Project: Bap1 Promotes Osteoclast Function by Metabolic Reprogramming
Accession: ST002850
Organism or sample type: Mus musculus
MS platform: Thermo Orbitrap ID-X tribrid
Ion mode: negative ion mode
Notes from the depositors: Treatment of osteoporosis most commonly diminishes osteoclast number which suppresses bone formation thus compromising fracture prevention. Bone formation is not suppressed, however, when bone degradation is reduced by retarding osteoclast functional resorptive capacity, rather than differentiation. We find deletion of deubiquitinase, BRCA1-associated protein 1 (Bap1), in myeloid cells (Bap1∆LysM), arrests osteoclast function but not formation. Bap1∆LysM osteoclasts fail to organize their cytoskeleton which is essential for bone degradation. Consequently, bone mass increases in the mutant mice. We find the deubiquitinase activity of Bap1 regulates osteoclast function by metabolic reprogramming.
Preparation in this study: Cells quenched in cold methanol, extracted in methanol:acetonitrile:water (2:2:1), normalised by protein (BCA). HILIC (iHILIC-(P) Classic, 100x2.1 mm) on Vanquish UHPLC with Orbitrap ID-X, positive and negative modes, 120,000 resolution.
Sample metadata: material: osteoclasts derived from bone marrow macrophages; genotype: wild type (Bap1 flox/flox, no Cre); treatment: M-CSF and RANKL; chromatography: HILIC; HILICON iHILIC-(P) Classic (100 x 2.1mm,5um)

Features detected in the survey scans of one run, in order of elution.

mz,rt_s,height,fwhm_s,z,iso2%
82.030,167,7.9e3,26,-,-
396.072,167,6.9e3,16,-,-
265.044,167,5.5e3,9,-,-
386.205,167,5.0e3,16,-,-
301.021,167,3.5e3,9,-,-
108.020,167,2.0e3,10,-,-
83.025,169,4.2e4,9,-,-
322.988,169,3.5e4,17,1,98
187.098,169,2.3e4,16,-,-
303.083,169,2.0e4,12,-,-
200.056,169,1.4e4,12,-,-
280.265,169,7.7e3,10,-,-
279.047,169,6.2e3,12,-,-
495.118,169,5.2e3,10,-,-
425.014,169,5.0e3,14,-,-
289.068,169,4.7e3,12,-,-
168.050,169,4.3e3,83,-,-
244.060,169,4.1e3,12,-,-
595.169,169,3.4e3,19,-,-
252.076,169,3.4e3,14,-,-
245.078,169,3.0e3,7,-,-
77.970,169,2.8e3,19,-,-
87.003,169,2.2e3,23,-,-
140.035,171,7.2e3,19,-,-
94.030,171,5.0e3,86,-,-
103.015,171,3.6e3,30,-,-
279.051,171,2.5e3,14,-,-
137.072,171,2.1e3,16,-,-
473.261,171,2.1e3,16,-,-
111.009,171,1.8e3,7,-,-
92.928,173,1.0e4,7,-,-
280.036,173,4.4e3,17,-,-
108.045,173,3.4e3,62,-,-
125.097,173,3.4e3,10,-,-
345.141,173,3.4e3,38,-,-
182.046,173,2.6e3,14,-,-
227.129,173,2.1e3,14,-,-
115.030,173,1.8e3,24,-,-
155.035,173,1.7e3,16,-,-
135.031,174,8.6e3,10,-,-
279.030,174,5.2e3,10,-,-
169.834,174,5.2e3,37,-,-
167.837,174,4.8e3,30,-,-
383.012,174,4.3e3,19,-,-
136.863,174,3.3e3,16,-,-
156.998,174,2.6e3,43,-,-
342.567,174,2.4e3,14,-,-
151.043,174,2.2e3,26,-,-
69.760,174,1.8e3,14,-,-
170.024,176,5.3e3,19,-,-
101.036,176,2.7e3,24,-,-
289.052,176,2.7e3,9,-,-
281.055,176,2.6e3,7,-,-
333.124,176,2.1e3,14,-,-
392.183,176,2.1e3,14,-,-
146.046,178,6.0e4,12,-,-
137.892,178,1.2e4,44,-,-
287.055,178,5.3e3,21,-,-
195.906,178,4.0e3,28,-,-
268.102,178,3.3e3,21,-,-
253.093,178,2.6e3,10,-,-
141.067,178,2.5e3,7,-,-
114.936,179,4.1e4,9,-,-
135.895,179,3.8e4,26,-,-
304.063,179,4.4e3,37,-,-
257.134,179,4.0e3,82,-,-
300.039,179,2.5e3,35,-,-
126.020,179,2.2e3,14,-,-
208.935,181,5.6e4,9,-,-
89.024,181,4.9e4,9,1,-
130.957,181,2.1e4,10,-,-
193.072,181,1.2e4,16,-,-
170.082,181,3.2e3,12,-,-
492.232,181,2.7e3,31,-,-
229.145,181,1.7e3,12,-,-
95.980,183,2.7e4,40,-,-
267.099,183,2.0e4,83,-,-
229.049,183,2.0e4,19,-,-
132.868,183,1.9e4,17,-,-
132.900,183,1.9e4,37,-,-
134.893,183,1.7e4,44,-,-
302.066,183,1.6e4,37,-,-
274.105,183,9.3e3,35,-,-
231.046,183,6.9e3,19,-,-
391.163,183,4.9e3,12,-,-
135.971,183,4.8e3,71,-,-
138.890,183,3.7e3,21,-,-
256.094,183,2.8e3,47,-,-
282.252,183,2.7e3,14,-,-
228.205,183,2.6e3,19,-,-
97.066,183,2.5e3,16,-,-
160.061,183,2.4e3,33,-,-
76.970,185,2.7e4,17,-,-
337.128,185,3.8e3,23,-,-
182.023,185,3.4e3,26,-,-
350.109,185,3.4e3,38,-,-
292.107,185,3.3e3,23,-,-
254.939,185,2.9e3,14,-,-
310.081,185,2.8e3,14,-,-
132.020,185,2.7e3,33,-,-
238.128,185,2.6e3,24,-,-
273.124,185,2.3e3,16,-,-
138.056,185,2.2e3,38,-,-
116.928,186,4.3e4,16,-,-
256.130,186,2.9e4,80,-,-
164.012,186,1.9e4,21,-,-
162.042,186,1.8e4,16,-,-
332.916,186,1.7e4,42,-,-
194.906,186,1.7e4,57,-,-
258.921,186,1.4e4,42,-,-
297.193,186,1.1e4,16,-,-
232.925,186,6.5e3,38,-,-
275.935,186,5.7e3,45,-,-
286.912,186,4.9e3,33,-,-
311.912,186,4.9e3,17,-,-
257.925,186,4.3e3,12,-,-
340.162,186,3.8e3,21,-,-
490.208,186,3.7e3,33,-,-
233.103,186,3.2e3,21,-,-
280.071,186,3.1e3,19,-,-
336.898,186,3.0e3,16,-,-
257.140,186,2.7e3,31,-,-
297.153,186,2.6e3,23,-,-
315.131,186,2.5e3,28,-,-
291.145,186,2.3e3,38,-,-
92.928,188,2.5e4,19,-,-
444.211,188,9.4e3,17,-,-
153.007,188,4.1e3,16,-,-
119.036,188,3.1e3,14,-,-
207.051,188,2.6e3,16,-,-
243.160,188,2.5e3,16,-,-
544.275,188,1.8e3,14,-,-
243.088,188,1.6e3,16,-,-
96.978,190,1.6e4,14,-,-
445.231,190,2.3e3,10,-,-
98.968,192,3.3e3,16,-,-
165.075,193,4.6e4,7,-,-
200.048,193,3.3e4,5,-,-
221.155,193,7.1e3,81,-,-
166.009,193,6.4e3,30,-,-
157.052,193,3.1e3,71,-,-
417.179,193,3.0e3,17,-,-
245.103,193,2.8e3,38,-,-
247.119,193,2.1e3,17,-,-
114.936,195,3.3e4,10,-,-
147.045,195,3.3e4,9,-,-
244.094,195,1.7e4,45,-,-
201.053,195,1.1e4,7,-,-
199.038,195,5.9e3,26,-,-
203.050,195,4.6e3,19,-,-
189.077,195,3.0e3,17,-,-
317.160,195,2.4e3,21,-,-
133.051,195,2.4e3,14,-,-
289.129,195,2.3e3,24,-,-
72.993,195,2.3e3,17,-,-
229.072,195,2.3e3,28,-,-
89.024,197,4.4e4,14,-,-
164.076,197,8.0e3,16,-,-
187.072,197,6.0e3,40,-,-
164.077,197,4.1e3,16,-,-
269.051,197,4.0e3,12,-,-
392.183,197,2.5e3,33,-,-
149.046,197,2.3e3,21,-,-
508.236,197,2.0e3,19,-,-
365.146,197,1.9e3,16,-,-
114.936,199,3.0e4,16,-,-
277.129,199,3.0e3,45,-,-
201.035,199,2.8e3,19,-,-
339.200,199,2.1e3,47,-,-
151.026,200,3.9e4,9,-,-
148.048,200,3.9e3,14,-,-
245.097,200,2.4e3,21,-,-
98.974,200,2.0e3,14,-,-
111.056,200,2.0e3,14,-,-
202.045,202,4.2e4,24,-,-
93.009,202,3.7e4,47,-,-
399.272,202,3.4e4,16,1,-
185.022,202,2.9e4,21,-,-
132.954,202,1.9e4,96,-,-
187.019,202,1.0e4,19,-,-
279.643,202,9.6e3,26,-,-
170.997,202,8.3e3,74,-,-
236.106,202,8.2e3,84,-,-
367.139,202,7.1e3,37,-,-
331.150,202,5.2e3,28,-,-
215.093,202,4.9e3,54,-,-
258.146,202,4.4e3,24,-,-
96.972,202,3.8e3,17,-,-
131.957,202,3.5e3,10,-,-
436.253,202,3.5e3,19,-,-
498.341,202,3.3e3,10,-,-
187.109,202,3.2e3,40,-,-
161.082,202,2.9e3,44,-,-
170.082,202,2.6e3,9,-,-
118.992,202,2.2e3,23,-,-
155.004,202,2.0e3,16,-,-
218.103,202,2.0e3,9,-,-
105.046,202,1.8e3,9,-,-
293.176,204,5.6e4,95,-,-
219.099,204,2.5e4,37,1,-
196.065,204,2.0e4,33,-,-
164.012,204,1.5e4,19,-,-
471.226,204,7.0e3,19,1,-
117.030,204,4.9e3,45,-,-
437.246,204,4.3e3,24,-,-
277.932,204,4.0e3,40,-,-
231.088,204,3.7e3,9,-,-
187.003,204,3.6e3,17,-,-
369.136,204,2.5e3,7,-,-
506.312,204,2.5e3,19,-,-
88.988,204,2.5e3,45,-,-
133.052,204,2.4e3,21,-,-
207.045,204,2.1e3,28,-,-
165.069,204,1.9e3,10,-,-
151.026,206,4.2e4,16,1,-
262.060,206,3.9e4,16,1,28
226.083,206,1.5e4,14,-,-
329.152,206,1.2e4,45,-,-
110.036,206,4.9e3,17,-,-
282.252,206,3.9e3,19,-,-
375.144,206,3.7e3,21,-,-
333.916,206,3.4e3,17,-,-
148.007,206,3.0e3,28,-,-
512.274,206,2.8e3,17,-,-
273.135,206,2.7e3,52,-,-
138.020,206,2.1e3,19,-,-
130.957,207,5.0e4,35,-,-
210.932,207,3.2e4,42,-,-
358.198,207,2.2e4,31,1,-
312.908,207,2.2e4,42,1,47
94.980,207,1.8e4,16,-,-
311.912,207,5.3e3,19,-,-
568.314,207,4.8e3,21,-,-
195.044,207,4.4e3,38,-,-
292.098,207,3.7e3,31,-,-
226.012,207,3.7e3,9,-,-
629.809,207,3.2e3,17,-,-
136.051,207,3.1e3,85,-,-
434.893,207,3.0e3,40,-,-
582.289,207,2.9e3,14,-,-
132.057,207,2.9e3,59,-,-
178.062,207,2.4e3,17,-,-
439.235,207,2.3e3,7,-,-
330.919,209,4.5e4,40,1,-
89.024,209,4.0e4,39,-,-
276.932,209,2.4e4,42,-,-
329.922,209,1.3e4,40,-,-
294.179,209,1.1e4,58,-,-
560.294,209,1.0e4,19,1,-
209.934,209,9.6e3,17,-,-
473.223,209,5.0e3,19,-,-
348.204,209,4.8e3,12,-,-
174.964,209,4.7e3,24,-,-
447.192,209,4.7e3,28,-,-
344.101,209,4.4e3,21,-,-
175.072,209,4.4e3,37,-,-
389.075,209,3.5e3,17,-,-
122.036,209,3.1e3,44,-,-
79.030,209,3.0e3,14,-,-
141.030,209,2.9e3,73,-,-
178.054,209,2.7e3,38,-,-
172.098,209,2.7e3,12,-,-
217.119,209,2.1e3,33,-,-
351.101,211,8.6e3,29,-,-
303.002,211,7.7e3,10,-,-
261.001,211,7.2e3,12,-,-
198.017,211,5.9e3,17,-,-
253.020,211,4.8e3,17,-,-
519.222,211,4.1e3,21,-,-
254.939,211,4.0e3,17,-,-
200.015,211,3.3e3,16,-,-
257.140,211,3.3e3,16,-,-
215.033,211,3.3e3,24,-,-
132.030,211,3.1e3,42,-,-
251.945,211,3.0e3,19,-,-
659.304,211,2.9e3,12,-,-
226.024,211,2.9e3,7,-,-
128.999,211,2.6e3,23,-,-
441.210,211,2.2e3,17,-,-
153.031,211,2.2e3,14,-,-
438.176,211,2.2e3,12,-,-
91.022,213,5.6e4,7,-,-
225.024,213,5.4e4,10,-,-
157.027,213,3.6e4,12,-,-
121.051,213,3.1e4,12,-,-
207.014,213,2.6e4,10,-,-
163.007,213,2.1e4,10,-,-
224.028,213,1.5e4,12,-,-
159.024,213,1.2e4,12,-,-
70.946,213,8.3e3,17,-,-
181.072,213,8.3e3,9,-,-
206.017,213,8.1e3,10,-,-
72.943,213,7.3e3,14,-,-
383.193,213,6.3e3,116,-,-
142.973,213,5.8e3,16,-,-
197.958,213,5.4e3,24,-,-
185.057,213,4.2e3,40,-,-
96.922,213,4.0e3,44,-,-
485.237,213,3.5e3,19,-,-
440.215,213,3.2e3,23,-,-
356.915,213,2.9e3,14,-,-
273.125,213,2.9e3,17,-,-
259.921,213,2.7e3,42,-,-
330.156,213,2.6e3,31,-,-
130.996,213,2.5e3,9,-,-
136.892,214,6.0e4,27,-,-
132.868,214,3.0e4,94,-,-
196.065,214,2.3e4,16,-,-
198.954,214,1.9e4,43,-,-
197.051,214,8.8e3,16,-,-
433.257,214,8.5e3,22,-,-
317.125,214,6.7e3,23,-,-
475.212,214,3.5e3,19,-,-
325.200,214,3.4e3,12,-,-
468.230,214,3.2e3,17,-,-
400.184,214,3.1e3,30,-,-
319.241,214,3.1e3,16,-,-
110.899,214,3.0e3,12,-,-
534.259,214,2.9e3,14,-,-
195.054,216,2.9e4,19,-,-
308.125,216,2.2e4,26,1,-
441.227,216,1.7e4,22,1,-
185.093,216,9.3e3,34,-,-
358.173,216,8.8e3,50,-,-
115.088,216,6.1e3,28,-,-
511.253,216,5.8e3,29,-,-
124.007,216,4.8e3,40,-,-
500.272,216,3.9e3,19,-,-
319.108,216,3.7e3,23,-,-
199.098,216,3.5e3,16,-,-
131.046,216,2.7e3,50,-,-
233.103,216,2.7e3,12,-,-
83.025,218,4.6e4,19,-,-
260.125,218,1.8e4,41,1,-
137.036,218,7.4e3,76,-,-
102.056,218,7.0e3,34,-,-
156.067,218,4.0e3,83,-,-
418.194,218,3.7e3,40,-,-
338.135,218,3.1e3,9,-,-
92.928,220,3.7e4,31,-,-
178.072,220,2.2e4,14,-,-
140.976,220,8.7e3,17,-,-
404.266,220,7.0e3,7,-,-
469.233,220,6.1e3,17,-,-
454.318,220,5.7e3,7,-,-
715.403,220,3.5e3,17,-,-
91.022,221,4.9e4,12,-,-
402.270,221,1.4e4,7,-,-
119.025,221,8.2e3,112,-,-
688.353,221,7.9e3,14,-,-
443.225,221,7.2e3,27,-,-
107.025,221,5.9e3,52,-,-
694.353,221,4.5e3,12,-,-
155.002,223,5.6e4,43,-,-
93.009,223,3.2e4,14,-,-
166.064,223,2.8e4,10,-,-
330.069,223,1.9e4,19,-,-
405.251,223,1.6e4,21,-,-
286.141,223,1.1e4,45,-,-
420.129,223,1.0e4,10,-,-
134.866,223,9.1e3,54,-,-
116.025,223,7.5e3,116,-,-
138.031,223,6.8e3,46,-,-
77.014,223,5.4e3,19,-,-
133.041,223,4.0e3,24,-,-
239.044,225,4.0e4,46,1,-
92.025,225,2.7e4,17,-,-
550.294,225,1.2e4,8,-,-
90.010,225,1.2e4,100,-,-
75.763,225,9.9e3,17,-,-
628.325,225,9.2e3,8,-,-
415.220,225,9.2e3,43,-,-
325.032,225,8.9e3,17,-,-
627.825,225,6.8e3,12,-,-
265.771,225,6.5e3,10,-,-
268.386,225,5.4e3,10,-,-
67.020,225,4.4e3,12,-,-
373.173,225,4.1e3,36,-,-
108.020,225,4.1e3,33,-,-
267.085,226,4.8e4,17,1,53
173.495,226,3.6e4,12,-,-
839.207,226,3.1e4,12,1,51
303.060,226,2.4e4,13,-,-
303.063,226,1.0e4,22,-,-
126.031,226,9.1e3,19,-,-
75.763,226,7.1e3,17,-,-
129.067,226,5.5e3,24,-,-
238.085,226,5.3e3,13,-,-
164.035,226,4.4e3,44,-,-
203.067,228,5.0e4,65,1,-
304.048,228,3.3e4,20,-,-
130.090,228,3.0e4,13,-,-
803.238,228,2.0e4,10,-,-
506.165,228,1.9e4,13,-,-
274.062,228,1.1e4,15,-,-
508.165,228,7.0e3,13,-,-
134.022,228,5.2e3,15,-,-
399.077,228,5.2e3,24,-,-
543.280,228,4.4e3,15,-,-
202.079,228,2.5e3,24,-,-
